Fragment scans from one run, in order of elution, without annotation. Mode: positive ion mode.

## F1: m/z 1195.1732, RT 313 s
main peaks [over 10%]: 183.1499	211.1431	226.1192	268.1278	286.1421	309.1563	323.1707	327.1664	354.1766	371.2276	381.2122	399.2238	436.2535	470.2383	507.2238	511.2841	598.3027	624.3658	697.3680	862.4771	905.4834	946.5302	969.7868	1059.6217	1060.6055	1060.9120	1143.6478	1144.6603.

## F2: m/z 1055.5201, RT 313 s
main peaks [over 10%]: 110.0702	155.1161	169.0979	169.1313	183.1484	197.1283	198.1235	203.1176	211.1441	226.1161	227.1243	260.1091	280.1627	309.1507	323.1671	324.2281	327.1642	328.1634	342.1874	412.2509	422.2342	436.2493	453.2463	511.2807	624.3657	697.3680	784.9591	862.4717.

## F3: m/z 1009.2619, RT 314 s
main peaks [over 10%]: 101.0698	110.0692	136.0732	183.1474	197.1269	198.1253	211.1451	226.1186	245.1269	260.1027	268.1629	282.1807	318.1435	323.1723	332.1948	340.1607	354.1747	367.2300	408.2662	410.2385	436.2512	453.2460	511.2903	566.3351	578.3049	598.3031	624.3704	677.4000.

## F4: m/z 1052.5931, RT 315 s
main peaks [over 10%]: 115.0857	169.0966	169.1339	183.1473	197.1266	198.1219	211.1444	226.1179	228.1298	245.1320	305.1542	323.1718	354.1790	408.2603	436.2575	440.2445	453.2470	474.2711	480.3110	507.2215	511.2931	566.3183	598.2996	624.3655	862.4775	873.5505	946.5439	947.5367.

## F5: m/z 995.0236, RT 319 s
main peaks [over 10%]: 115.0927	129.1010	169.0941	169.1343	183.1497	198.1245	211.1423	226.1190	226.1541	227.1015	227.1258	230.1129	268.1659	282.1804	318.1457	323.1700	324.2279	327.1681	436.2541	453.2449	519.2717	552.3099	566.3248	572.3162	578.3218	624.3684	697.3665	911.4896.

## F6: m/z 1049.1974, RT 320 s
main peaks [over 10%]: 110.0712	136.0772	169.0946	183.1480	197.1247	198.1246	199.1405	211.1452	217.1354	226.1207	245.1251	252.1107	318.1425	323.1693	340.1606	340.1941	410.2444	422.2437	436.2570	448.2375	453.2410	465.2166	480.3156	550.2968	552.3190	566.3240	624.3751	946.5407.

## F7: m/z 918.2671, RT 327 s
main peaks [over 10%]: 101.0713	104.0577	121.0833	129.1032	136.0751	169.1306	183.1487	185.1234	198.1246	211.1429	217.1306	226.1193	245.1257	295.1708	323.1748	327.1579	340.1580	351.9506	354.1835	422.2372	437.2223	453.2398	466.2482	535.3574	579.2983	698.3618	716.3583	776.4666.

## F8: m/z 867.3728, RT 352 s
main peaks [over 10%]: 453.1674	454.1712	455.1724. other peaks [up to 10%]: 130.0987	151.0112	183.1149	183.1506	203.0697	209.0976	234.1363	246.9831	299.1789	313.1109	349.2069	411.0609	415.2560	485.6607	523.8825	529.2986	531.3007	578.1148	607.0740	619.3636	633.1505	643.3109	655.4614	774.1849	792.0365.

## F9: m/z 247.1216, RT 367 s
main peaks [over 10%]: 98.9775	124.9945	165.0083	169.0413	181.1532	199.0953	201.1064	211.1105	213.1648	229.1100	247.1197. other peaks [up to 10%]: 161.0079	212.1033	213.1362.

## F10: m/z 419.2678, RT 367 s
main peaks [over 10%]: 229.1124	247.1216	265.1325	266.1336	283.1420. other peaks [up to 10%]: 211.1031	248.1255	401.2531	419.2711.

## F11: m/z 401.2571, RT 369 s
main peaks [over 10%]: 211.1027	229.0066	229.1119	247.1236	265.1321	283.1371. other peaks [up to 10%]: 100.9900	115.9559	149.0156	158.0092	167.0139	182.0313	185.0829	187.0629	188.1466	199.0258	201.0053	217.0982	221.9650	223.0690	244.9164	249.1590	265.0625	266.1350	288.9641	313.9455	327.1823	373.2169.

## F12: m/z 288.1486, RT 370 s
main peaks [over 10%]: 211.0990	229.1089	247.1195	265.1338. other peaks [up to 10%]: 127.9842	137.0628	152.0197	152.9592	159.0855	176.1084	178.1335	179.0506	181.0245	196.1254	229.2003	244.0742	245.1439	248.2253	265.1004	283.1475	288.1525.

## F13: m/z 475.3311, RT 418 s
main peaks [over 10%]: 239.1332	257.1424	275.1529	276.1566	293.1632. other peaks [up to 10%]: 240.1334	258.1472	294.1655	311.1754	316.1793	457.3187.

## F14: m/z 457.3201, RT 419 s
main peaks [over 10%]: 239.1317	257.1439	275.1534	276.1578	293.1634. other peaks [up to 10%]: 240.1354	258.1453	277.1828	294.1648	311.1743.

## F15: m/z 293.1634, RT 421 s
main peaks [over 10%]: 239.1302	257.1413	275.1510	276.1571	293.1626. other peaks [up to 10%]: 107.0471	170.0015	179.0313	194.9482	203.0609	204.9533	223.1611	227.0698	241.1031	250.1078	250.9439	258.1112	258.1420	287.9620.

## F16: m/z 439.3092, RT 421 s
main peaks [over 10%]: 257.1393	275.1533	293.1649. other peaks [up to 10%]: 140.0696	148.9316	149.0115	171.0256	173.0074	187.0633	201.1824	217.0744	219.1854	239.1297	267.9310	276.1573	294.1638	310.9175	315.0828	317.1677	319.2372	331.1197	342.0364	353.1079	398.2249	401.0758	403.8235	419.2509	437.1851.

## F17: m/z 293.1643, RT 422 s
main peaks [over 10%]: 239.1306	257.1412	275.1522	276.1606	293.1617. other peaks [up to 10%]: 147.0304	147.1168	151.0300	153.0630	169.0150	215.0362	231.0533	231.0912	240.1390	243.2474	258.1379	269.0836	277.1514	277.1837	284.7483.

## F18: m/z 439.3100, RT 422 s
main peaks [over 10%]: 257.1414	275.1522	276.1509	293.1605	419.1762. other peaks [up to 10%]: 180.9823	205.9784	209.0163	212.9166	239.1294	250.0407	255.0881	258.1396	272.1711	290.1183	298.1717	304.8103	311.1729	343.0034	367.0937	382.2488	404.2624	405.0567	423.1698.

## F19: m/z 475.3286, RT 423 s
main peaks [over 10%]: 239.1335	257.1444	275.1511	276.1562	293.1619. other peaks [up to 10%]: 123.0154	187.0694	217.0170	227.8693	231.0356	250.9323	253.0050	258.1507	266.0510	275.2132	277.0937	294.1690	295.1673	308.9918	309.1158	311.1736	331.2136	341.1953	374.2292	379.1674	439.3067	440.3792	457.3177.

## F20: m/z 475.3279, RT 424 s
main peaks [over 10%]: 239.1316	257.1422	275.1524	293.1658. other peaks [up to 10%]: 84.9636	164.9903	181.0271	190.9509	194.9431	238.9811	239.0895	240.1379	249.0599	251.0396	258.1494	276.1596	277.1535	278.9761	289.1479	294.1863	311.1773	314.2091	315.1256	335.1416	335.1920	351.0665	384.2179	411.0635.

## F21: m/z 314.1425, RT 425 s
main peaks [over 10%]: 239.1310	257.1419	271.1223	275.1520	276.1547	293.1659. other peaks [up to 10%]: 82.9568	84.9651	84.9966	107.0917	119.0033	131.0840	149.0146	171.0233	174.9883	201.0408	205.0761	244.9526	245.1115	255.1074	258.1441	259.1803	263.1015	267.1583	293.1152	294.1779	296.1600	311.1658.

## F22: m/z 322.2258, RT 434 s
main peaks [over 10%]: 131.0017	149.0122	167.0224	223.0479	267.1652	285.1731	285.2413	303.1832	304.1876. other peaks [up to 10%]: 91.0592	98.9769	100.9951	109.1107	111.1137	159.0500	165.0649	171.0192	173.0060	181.0647	211.2040	229.2152	245.1174	268.1739	271.1597	288.9664	297.1144	303.2347	320.1954.

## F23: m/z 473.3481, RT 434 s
main peaks [over 10%]: 112.0279	131.0006	149.0105	167.0230	211.2079	217.1287	223.0492	267.1617	285.1725	303.1843	304.1831	321.2028	322.2250	322.7276	359.2107	377.2198. other peaks [up to 10%]: 171.1059	185.0367	226.1279	227.1455	228.1132	268.1600	285.2453	286.1898	286.2472	289.1642	360.2122	378.2249.

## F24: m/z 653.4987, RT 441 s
main peaks [over 10%]: 325.2328	326.2404	351.2524	352.2503. other peaks [up to 10%]: 182.9565	215.0394	286.1778	293.0741	304.1960	309.3169	328.2522	328.7087	365.1083	369.1541	373.1900	385.2836	426.8347	470.1718	472.1510	482.7859	506.5775	511.2181	527.3024	581.7841	617.4034	622.0273	626.2032	635.1187.

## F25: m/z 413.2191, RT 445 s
main peaks [over 10%]: 293.1803	311.1867	329.1993	330.2127. other peaks [up to 10%]: 135.0783	153.0532	159.0094	160.9662	163.0188	173.0068	184.9492	184.9937	236.0984	248.9618	287.0457	288.0723	294.1785	312.2033	315.1624	320.7630	328.9722	334.2119	334.3608	355.2207	357.2280.

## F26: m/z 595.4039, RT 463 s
main peaks [over 10%]: 317.1789	318.1829	335.1898	336.1911. other peaks [up to 10%]: 128.9849	197.0745	211.2164	255.1227	301.2080	318.2499	319.1844	337.1944	337.2280	353.1970	365.0948	377.1438.

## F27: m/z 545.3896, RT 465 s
main peaks [over 10%]: 317.1790	335.1889	336.1970. other peaks [up to 10%]: 135.0843	140.0686	200.0416	250.1025	257.0995	257.2076	260.0520	278.1384	297.1981	301.2026	318.1833	318.2098	319.1842	322.2195	333.2845	337.2014	353.2016	355.2156	380.1093	405.0362	437.9287	528.4883	543.2806.

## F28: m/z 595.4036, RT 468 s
main peaks [over 10%]: 317.1785	318.1844	335.1898. other peaks [up to 10%]: 204.0001	215.9787	222.9765	229.0386	240.0960	255.0068	256.0966	278.0581	279.0361	313.0298	335.2428	336.1828	337.1100	337.2101	353.1945	357.2313	365.0723	376.8390	433.0292	455.2459	459.1224	479.7557	491.0139	512.2172	577.5390.

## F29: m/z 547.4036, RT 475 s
main peaks [over 10%]: 293.1781	294.1853	311.1898	312.1918	329.2000	330.2050. other peaks [up to 10%]: 153.0254	162.0327	165.0051	184.0704	214.0114	214.8302	217.0703	226.0396	234.9942	258.1177	294.2487	295.2210	313.2269	315.1782	393.2672	396.1287	409.2370	430.8318	476.9898	510.0217.

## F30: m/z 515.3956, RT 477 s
main peaks [over 10%]: 112.0282	131.0054	149.0122	167.0234	221.2223	223.0493	231.1414	295.1976	313.2051	331.2155	332.2215	349.2245	350.2567	350.7541	387.2441	388.2438	405.2550	406.2632. other peaks [up to 10%]: 95.0932	109.1038	222.1467	296.2038	313.2799	314.2099	351.7605	369.2303	389.2488	391.2358.

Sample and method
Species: Homo sapiens
Acquired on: maXis
Study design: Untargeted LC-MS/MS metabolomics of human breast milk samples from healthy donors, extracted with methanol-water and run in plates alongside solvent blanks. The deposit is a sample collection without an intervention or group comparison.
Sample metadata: method: positive ESI, C18 RP-UPLC, maXis Impact, 5 uL injection; clinical group: healthy; extract: methanol-water (4:1); material: breast milk
